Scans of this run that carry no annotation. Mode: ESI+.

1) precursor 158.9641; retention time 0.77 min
97.9715/39.6|100.0782/100.0|100.1028/5.1|113.9664/39.2|128.0030/44.2|141.9594/78.3|146.9652/17.5

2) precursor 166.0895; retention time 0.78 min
107.0480/3.1|120.0817/100.0|121.0819/7.9|122.0168/2.1|149.0624/7.6|166.0881/97.1

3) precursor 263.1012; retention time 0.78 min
159.9461/15.2|174.0299/18.2|174.9334/12.5|188.1159/14.7|190.0495/11.2|191.0539/8.4|195.0627/7.9|198.1101/10.5|199.0936/39.8|212.1012/14.9|216.0561/33.4|220.1137/12.7|222.0736/33.4|232.0807/100.0|233.0821/25.0|245.0820/15.4

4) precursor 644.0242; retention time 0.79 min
251.8968/11.4|276.0677/9.5|320.9436/12.5|397.9971/1.7|400.0243/15.5|402.1165/7.1|424.6767/10.9|497.8694/6.5|499.1431/16.5|522.0106/6.3|526.8464/11.9|549.1120/12.5|562.9462/9.0|586.0648/10.5|641.2154/6.3|644.0255/100.0

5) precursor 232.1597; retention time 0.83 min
92.0713/40.9|125.9607/39.6|188.0734/100.0|197.9007/38.7|215.2003/12.2

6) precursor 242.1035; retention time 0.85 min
95.0913/98.1|97.1036/100.0|120.0116/66.1|136.9252/11.7|155.9774/67.0|176.0968/98.1|181.9716/52.5|210.1639/60.2|223.0577/57.3|223.1048/69.9|223.1765/54.4|226.1065/38.8|230.0460/67.0

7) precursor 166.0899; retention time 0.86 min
103.0558/30.2|104.0594/16.4|107.0476/19.0|120.0823/100.0|121.0828/20.9|148.0248/12.2|149.0576/11.7|166.0876/81.5

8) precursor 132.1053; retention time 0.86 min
85.0259/5.4|86.0973/59.0|104.0344/11.4|132.1027/100.0

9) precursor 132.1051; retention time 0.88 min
86.0967/61.9|109.0243/14.4|113.9608/11.4|132.1040/100.0

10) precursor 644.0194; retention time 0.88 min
245.0374/11.9|249.0625/4.6|281.0526/5.9|340.0516/6.3|369.0123/1.3|389.1122/7.7|424.9209/6.3|426.1131/6.8|437.9647/7.2|449.9482/7.6|469.1159/4.0|493.1133/8.4|532.0282/5.3|544.0495/6.9|596.6066/2.2|598.8362/9.7|626.9520/6.1|644.0137/100.0

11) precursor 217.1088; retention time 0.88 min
100.9918/81.8|134.8833/63.7|166.1340/69.1|170.8546/52.7|171.0912/66.4|171.1110/29.1|171.1488/23.6|174.9749/16.4|176.1034/100.0

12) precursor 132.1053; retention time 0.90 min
86.0951/24.6|87.1007/7.3|103.0534/4.3|113.0602/6.3|113.9668/6.3|132.1036/100.0

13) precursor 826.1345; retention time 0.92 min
159.0943/2.2|188.0717/22.3|189.0742/5.7|205.0992/30.0|206.1010/4.0|227.9368/2.9|247.9447/4.6|333.9440/2.4|336.9556/2.7|376.9382/2.3|393.9779/2.8|415.9664/5.1|470.3822/2.5|476.0093/8.4|540.0028/11.2|612.9536/2.4|621.9366/2.5|622.0284/100.0|623.0279/7.9|623.9891/2.6|624.0248/4.3|643.9869/2.4

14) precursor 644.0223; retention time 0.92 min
227.0803/34.3|250.0521/31.3|261.0449/71.0|289.0016/42.7|311.0901/32.1|330.0876/100.0|348.1022/9.2|351.7797/44.3|398.9075/51.1|401.9832/41.2|414.8484/43.5|435.0585/33.6|580.6804/49.6|608.0057/63.4

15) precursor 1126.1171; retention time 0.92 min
118.0666/3.4|159.0894/2.4|188.0714/48.7|189.0746/7.6|205.0984/100.0|206.1020/16.7|249.0702/4.3|389.9364/2.3|403.0034/2.4|610.0953/2.4|657.9672/3.1|682.9595/3.2|698.6226/2.4|750.9642/2.6|760.0592/3.1|790.0204/2.6|794.6246/2.6|839.8328/4.2|921.0813/2.7|922.0153/44.0|923.0320/15.6|938.4835/3.9

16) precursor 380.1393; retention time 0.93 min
86.0601/33.1|120.0170/37.0|127.1109/20.4|136.0842/29.0|136.9743/18.0|175.0366/35.2|176.0947/33.4|177.0944/24.3|204.0970/21.6|206.0996/43.8|221.1223/17.7|240.1125/25.4|246.1154/92.0|249.0676/29.3|250.0478/29.9|263.1466/48.2|272.0934/20.1|279.0553/20.4|292.1378/28.4|343.1408/29.9|343.6512/22.8|380.1358/100.0

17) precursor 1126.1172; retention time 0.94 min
159.0898/2.0|188.0714/69.1|189.0767/3.8|205.0973/100.0|206.1011/14.6|229.9240/2.5|679.0213/2.0|802.6057/2.1|922.0002/39.2|923.0036/4.1|924.0421/4.4|944.9859/2.7

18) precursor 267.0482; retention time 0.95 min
90.9464/26.5|111.9824/24.1|113.9670/56.4|117.0903/21.1|120.0862/30.3|129.9951/22.4|140.0058/29.2|142.9408/19.4|144.9888/25.2|158.0163/34.7|159.9656/29.2|165.9921/33.0|173.9741/19.4|182.0261/19.7|183.0416/23.5|198.9746/36.1|205.1540/17.3|231.1480/33.7|231.1777/24.5|244.0288/100.0|245.0287/21.8|246.0626/35.7

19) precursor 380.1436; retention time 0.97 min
86.0602/19.9|111.0441/16.5|125.0336/15.4|129.9479/18.6|142.0508/16.3|164.9917/21.8|176.0971/100.0|177.0961/19.7|186.0913/17.6|190.0565/16.9|230.0512/30.9|246.1278/16.5|263.1470/25.6|264.1438/55.0|265.9044/19.2|333.0784/16.3|339.7880/24.1|343.1485/62.6|359.1284/24.3|362.2040/16.5|373.1623/20.1|378.0460/15.4

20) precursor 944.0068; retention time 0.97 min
249.0644/100.0|297.9933/55.3|329.0823/53.7|348.9570/45.5|356.0467/56.1|431.1797/61.8|475.1456/29.3|543.0543/38.2|545.0394/65.8|555.0094/56.9|563.0875/30.1|612.0592/76.4|701.2115/65.1|746.0758/28.5|746.1229/22.0|783.5966/52.0|787.0413/40.7|789.9862/12.2|849.0212/37.4|904.1053/30.1

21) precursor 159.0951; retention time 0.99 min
81.9597/14.4|88.9363/10.0|115.0522/4.6|132.0841/19.4|140.0033/12.6|141.0909/16.6|159.0929/100.0

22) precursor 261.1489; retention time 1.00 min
132.1047/100.0|169.0927/43.4|171.0328/26.5|225.1234/23.9|244.1130/81.3

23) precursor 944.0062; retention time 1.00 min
188.0807/10.7|227.0774/9.8|229.9618/8.3|237.0028/7.0|293.8562/8.1|326.1278/9.2|341.9718/15.4|353.0621/7.2|391.0086/9.9|411.9788/8.0|436.7999/15.1|449.0348/9.9|593.0479/8.6|594.1257/7.3|714.1797/7.5|742.1191/7.5|742.9729/11.9|746.1476/7.2|755.8775/7.2|920.1577/6.6|922.0126/7.3|943.9938/100.0

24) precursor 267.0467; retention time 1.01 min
89.9443/12.2|97.1043/11.7|116.0772/12.7|129.1537/14.3|130.8333/13.0|130.9723/15.2|131.9776/39.4|132.9507/13.8|144.9747/17.8|152.0536/19.3|157.1069/11.4|159.9677/11.7|172.0032/15.3|210.0233/13.7|211.1683/14.7|213.0954/11.4|221.1689/13.8|226.0109/38.5|228.0497/16.8|243.9711/12.2|244.0250/100.0|245.0359/13.0

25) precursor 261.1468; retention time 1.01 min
101.9415/69.6|133.1062/92.2|141.9532/68.6|146.9615/59.8|170.1295/57.8|188.0586/58.8|193.0694/24.5|194.9902/64.7|195.0824/49.0|200.0328/52.9|236.9941/100.0|239.1223/26.5|244.1166/95.1

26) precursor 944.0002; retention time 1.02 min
227.0696/9.1|283.0261/9.8|318.0056/10.6|343.8154/15.4|376.8919/8.7|402.9687/10.0|409.1788/6.7|527.0738/9.4|550.6417/12.9|569.9760/10.2|581.0286/7.5|621.0398/8.7|628.0263/9.1|659.1216/9.6|659.9027/15.8|670.4039/10.6|724.0861/15.4|732.8870/13.3|743.0316/17.5|773.1838/8.1|809.0298/9.6|943.9993/100.0

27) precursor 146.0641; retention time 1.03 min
88.9699/16.3|101.0564/10.3|102.0226/14.5|118.0666/46.0|119.0013/4.1|127.0778/11.2|128.0161/9.0|128.9530/34.7|130.0470/25.8|135.0527/11.5|136.9468/3.7|146.0623/100.0

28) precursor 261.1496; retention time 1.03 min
84.0467/66.1|113.9646/86.1|132.0909/36.5|146.9613/71.3|171.1165/47.8|227.1302/59.1|233.9231/58.3|244.0273/60.9|244.1270/100.0|244.1503/53.0|245.0592/59.1

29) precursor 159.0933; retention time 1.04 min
97.9680/12.8|120.9425/21.7|132.0782/18.4|135.9680/13.3|141.9568/30.3|146.9748/21.7|159.0933/100.0

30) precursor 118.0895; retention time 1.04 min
91.0545/10.5|118.0885/100.0

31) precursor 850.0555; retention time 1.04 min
224.1109/11.3|227.0715/9.8|293.1616/9.5|328.9845/9.0|411.9675/9.9|431.9472/7.7|439.9876/8.8|440.9801/12.5|461.1252/8.5|578.8644/9.8|583.9795/10.0|585.0477/9.0|589.0184/7.6|633.1957/11.3|644.0213/13.9|656.0085/12.2|675.9570/15.1|680.4733/7.7|699.9446/12.3|808.0057/100.0|809.0113/12.3|847.2386/10.3

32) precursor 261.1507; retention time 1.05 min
128.9526/36.4|130.0455/35.5|132.0117/36.4|132.1019/100.0|146.9550/9.4|163.0093/36.0|213.9604/29.1|243.1234/29.6|244.1669/5.9

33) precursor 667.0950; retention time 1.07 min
251.9889/5.0|267.9501/6.3|271.9236/4.0|309.9452/4.0|326.0099/5.2|327.0391/5.4|332.9467/6.4|354.9283/4.0|359.7711/6.8|372.7776/3.8|413.9807/4.1|416.9779/3.9|444.6795/4.8|476.7693/4.5|530.9774/4.7|540.0378/5.8|540.9882/4.3|558.0138/10.3|600.0403/4.5|622.0281/100.0|623.0423/22.3|642.5470/6.1

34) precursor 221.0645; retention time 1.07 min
95.0851/75.3|139.9621/73.3|161.0792/55.2|180.9459/87.6|185.0860/100.0|186.0906/66.7|196.9214/36.2|203.0488/60.0

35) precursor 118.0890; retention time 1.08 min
118.0614/37.6|118.0840/100.0|118.5503/4.4

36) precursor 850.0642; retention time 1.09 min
188.0653/30.0|205.0945/14.7|227.0829/25.5|229.1309/11.7|232.1269/18.0|236.9534/13.3|319.9483/14.7|359.9580/14.7|451.9623/16.9|509.0164/15.6|563.9566/25.4|645.1350/13.0|671.5350/13.9|689.2092/20.7|693.9926/12.0|726.9260/12.0|731.0158/12.2|739.5010/16.0|807.9999/100.0|809.0150/32.2|809.9381/14.9|809.9966/13.5

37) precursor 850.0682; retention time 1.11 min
215.9750/17.7|216.9892/23.3|227.0795/80.8|231.1626/14.8|296.9172/16.9|320.9208/24.5|351.1133/18.7|356.9877/13.8|411.9649/19.2|432.9192/20.2|448.1281/14.6|540.0260/14.6|626.8024/13.8|644.0159/21.5|645.0869/20.5|675.9908/21.2|807.9988/72.4|808.9590/15.3|809.0152/20.2|835.1788/15.9|846.4130/18.7|850.0593/100.0

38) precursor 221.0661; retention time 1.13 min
157.0792/21.6|185.0739/29.3|186.0947/100.0|188.2018/5.0|205.0417/28.0

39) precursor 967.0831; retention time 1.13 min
205.0951/19.7|206.0941/14.5|229.9228/12.9|248.9106/14.0|250.9208/10.6|357.9982/10.9|411.1901/10.6|416.0508/12.4|431.1658/10.9|451.9413/16.6|453.9373/16.3|463.0897/10.8|496.9986/9.2|520.9271/13.4|522.0046/9.4|565.9533/9.6|720.0534/11.4|766.1547/10.6|790.0352/12.4|880.3065/8.7|922.0166/100.0|923.0154/27.2

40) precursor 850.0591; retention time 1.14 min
205.0851/11.2|227.0747/18.0|245.9447/8.2|256.9574/9.7|269.9372/10.2|327.1076/14.6|341.0017/13.1|359.0249/11.5|429.9633/9.9|466.9911/10.7|536.8610/12.7|543.9575/9.9|563.9766/10.6|582.0534/15.5|611.7958/8.8|635.9791/8.2|655.9792/8.2|675.9269/8.4|675.9800/19.1|684.9883/9.6|693.8350/9.0|807.9953/100.0

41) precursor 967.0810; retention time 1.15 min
169.0568/13.6|205.0976/13.7|227.0673/8.4|250.0517/9.5|352.9207/8.6|453.9675/13.5|488.8736/8.6|491.1250/10.0|584.2497/10.4|622.0133/12.9|627.0158/9.3|648.9955/9.4|663.2248/13.5|666.1864/20.2|677.9789/12.3|734.1729/8.8|790.9865/10.0|868.9486/10.0|903.8797/9.4|922.0117/100.0|923.0163/35.8|960.0609/9.0

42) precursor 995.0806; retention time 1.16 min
205.0986/38.8|227.0799/29.5|228.0833/24.0|250.0654/15.4|391.1157/22.8|453.9447/19.6|471.9586/23.7|523.9419/17.6|553.0999/17.6|594.0359/23.1|606.0380/26.3|609.0756/29.8|622.0373/16.7|657.9857/16.0|677.9627/19.9|688.6674/20.8|693.6790/24.0|708.6177/16.0|757.1053/18.3|921.9969/100.0|922.9959/44.6|923.0638/45.8

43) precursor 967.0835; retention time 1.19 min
189.0779/5.3|205.1004/13.1|215.0303/7.3|227.0805/15.9|265.8798/5.5|485.0837/6.8|505.1118/6.3|561.0783/5.3|563.9597/7.5|565.9329/6.1|649.1492/5.6|657.9675/7.3|663.7062/6.5|666.1797/6.5|675.9696/6.1|677.9595/5.9|724.1359/6.3|795.1188/6.9|910.0930/5.3|922.0117/100.0|923.0127/11.5|924.0366/7.6

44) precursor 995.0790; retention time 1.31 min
203.0380/23.2|327.9930/12.0|438.9601/4.7|488.9220/6.5|500.9739/5.8|565.9753/8.2|615.1421/6.3|622.0004/7.3|667.3110/9.0|677.9780/7.0|790.0101/7.0|794.0093/5.5|815.7505/6.8|921.8701/14.3|922.0378/100.0|922.9442/10.8|923.0068/14.7|923.0597/17.0|924.0144/9.8|929.6262/2.3|940.7363/4.8

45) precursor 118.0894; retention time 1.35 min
117.0744/17.1|117.1083/16.9|118.0611/9.4|118.0850/100.0

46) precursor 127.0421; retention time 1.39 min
110.0266/100.0

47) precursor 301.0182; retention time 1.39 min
186.0908/75.7|189.0689/5.4|197.0909/28.2|221.0547/100.0|222.0630/17.4|223.0531/33.6|241.0318/17.4|246.1153/33.2|256.1932/19.7|281.9224/27.8

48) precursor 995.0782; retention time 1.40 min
175.0290/5.8|321.9325/8.7|375.9598/14.0|407.8515/8.5|453.9480/5.4|558.9121/8.5|565.9523/10.2|566.9525/6.5|622.0370/8.8|633.0477/8.3|656.5970/6.7|790.0024/9.0|790.0443/2.7|790.9955/6.7|875.8294/9.2|905.9940/9.5|922.0148/100.0|923.0259/22.7|924.0065/6.1|927.2025/4.7|953.9484/8.7

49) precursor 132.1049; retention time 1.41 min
86.0979/90.2|87.1002/16.4|113.9637/27.0|132.1019/100.0

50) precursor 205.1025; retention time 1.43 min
113.9876/17.2|118.0687/16.6|135.9699/15.3|146.0612/17.2|147.9813/5.1|153.9122/9.8|187.1760/8.1|188.0726/100.0|188.1541/3.2|189.0708/18.3|205.0994/7.9

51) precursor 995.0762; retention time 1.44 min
247.9226/12.0|248.9112/10.7|250.9045/14.2|349.9742/16.8|377.8261/9.7|430.8080/16.0|454.9458/14.6|454.9769/12.6|463.8324/12.0|480.6609/15.2|513.0019/16.6|546.6707/10.5|562.0110/16.6|644.0118/11.6|646.9783/18.5|759.9391/15.6|783.8342/11.2|789.9973/17.4|922.0052/100.0|923.0135/73.0|923.9810/12.6|924.0266/12.4

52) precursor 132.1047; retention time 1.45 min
86.0989/66.0|111.0207/8.7|112.0205/11.2|113.9657/16.6|132.1030/100.0

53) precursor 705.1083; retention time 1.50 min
84.0834/87.1|224.0314/17.5|258.9861/45.4|302.0546/10.8|338.6980/6.2|349.0318/22.5|370.9579/30.4|430.9005/24.2|448.8957/28.8|472.3232/5.0|472.8245/7.9|476.0002/7.1|530.7493/16.2|530.9144/18.8|570.7866/14.2|582.0135/18.3|644.0183/100.0|645.0078/20.4

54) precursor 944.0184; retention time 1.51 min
233.0794/100.0|394.9404/71.2|465.8353/54.8|517.0118/72.6|528.8511/63.0|559.9840/63.0|622.0425/41.1|634.7576/86.3|680.7092/72.6|699.9349/41.1|779.7404/53.4|797.0732/63.0|841.7669/32.9

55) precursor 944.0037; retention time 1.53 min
202.0491/38.0|207.0754/70.8|332.0240/77.0|358.8730/37.2|401.9869/44.2|467.7103/74.3|508.0396/100.0|510.7254/31.8|633.7960/24.8|638.8207/31.0|705.7945/37.2|715.0273/50.4|738.9395/21.2|780.7495/23.0|790.9692/35.4|795.6727/15.9

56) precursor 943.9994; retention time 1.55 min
199.0491/22.9|225.1078/21.5|397.6761/7.8|421.8515/17.6|522.8074/13.0|526.8308/12.8|536.0250/15.8|545.9155/11.0|554.0526/15.1|578.8096/11.0|589.8944/12.1|597.8807/17.4|605.2209/13.0|621.7653/10.5|623.8970/8.5|641.8232/10.1|645.7800/12.4|659.1179/10.8|733.7142/12.1|880.8848/10.8|902.0028/8.0|943.9973/100.0

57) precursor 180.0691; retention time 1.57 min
105.0350/100.0|106.0408/18.8|119.0467/7.2|123.0425/5.0|136.0576/4.2|143.9337/6.4|155.9280/5.4|162.0559/4.9|163.0091/4.3|180.0662/23.5

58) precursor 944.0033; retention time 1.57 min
402.9662/19.2|500.9684/9.1|557.0127/12.1|643.9995/13.6|663.9655/7.0|687.1265/4.3|703.4380/3.5|737.8544/9.8|803.5255/9.6|810.3537/11.3|820.9863/7.0|838.4056/6.0|838.7627/4.6|875.5116/3.8|941.0017/12.2|943.9919/100.0

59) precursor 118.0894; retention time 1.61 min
117.0452/11.6|118.0597/18.3|118.0846/100.0|118.2545/4.2

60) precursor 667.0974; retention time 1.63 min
248.9105/6.2|258.9300/9.7|268.9941/6.5|309.9382/5.6|393.9601/4.3|396.9568/5.6|413.9773/5.5|416.0613/7.3|432.8248/5.4|442.0827/5.2|455.9984/4.0|472.7680/4.5|478.0052/5.3|515.8847/8.5|540.0019/14.2|559.0027/8.3|571.1566/5.8|578.4210/4.4|622.0264/100.0|623.0237/13.1|641.8780/6.8|646.9126/7.3

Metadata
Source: Homo sapiens
Instrument: maXis
Study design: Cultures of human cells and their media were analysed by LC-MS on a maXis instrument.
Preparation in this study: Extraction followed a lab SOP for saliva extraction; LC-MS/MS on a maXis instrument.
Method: maXis
Material: cell culture
Study: Human cell cultures
